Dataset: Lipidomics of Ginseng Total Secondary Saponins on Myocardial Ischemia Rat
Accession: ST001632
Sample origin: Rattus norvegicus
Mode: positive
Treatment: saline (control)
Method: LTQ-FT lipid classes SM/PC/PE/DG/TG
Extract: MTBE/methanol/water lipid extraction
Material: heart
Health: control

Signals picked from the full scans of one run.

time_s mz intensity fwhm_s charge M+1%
206 837.653 4.1e3 4 - -
232 823.301 3.4e3 4 - -
253 928.665 2.1e3 22 - -
256 809.621 1.7e3 11 - -
266 702.496 5.8e3 66 - -
282 435.167 4.6e3 5 - -
283 809.621 1.6e3 8 - -
285 816.583 2.1e3 37 - -
295 809.622 1.8e3 9 - -
298 793.598 2.6e3 8 - -
299 928.666 2.7e3 9 - -
328 793.598 1.4e3 12 - -
329 703.498 2.5e3 8 - -
346 752.250 4.2e3 15 1 47
348 703.499 1.5e3 16 - -
349 820.237 3.4e3 16 - -
354 816.584 2.6e3 3 - -
364 816.583 2.4e3 14 - -
368 588.409 1.3e3 12 - -
388 928.664 2.3e3 7 - -
401 588.410 1.6e3 8 - -
406 590.237 2.2e3 21 - -
409 468.308 3.7e3 7 - -
409 697.541 3.2e3 12 - -
412 810.625 3.5e3 23 - -
417 605.275 5.9e3 9 - -
417 585.259 5.0e3 14 - -
418 648.236 4.1e3 15 - -
424 809.621 7.1e3 9 - -
424 816.584 5.0e3 9 - -
424 589.254 2.6e3 13 - -
425 524.277 6.1e3 5 - -
425 540.306 4.6e3 5 - -
428 516.306 6.0e3 5 - -
433 478.353 5.4e3 9 - -
437 928.665 4.4e3 44 - -
441 516.306 6.0e3 7 - -
445 597.303 6.6e3 4 - -
450 520.371 5.3e3 5 - -
493 522.382 7.4e3 9 - -
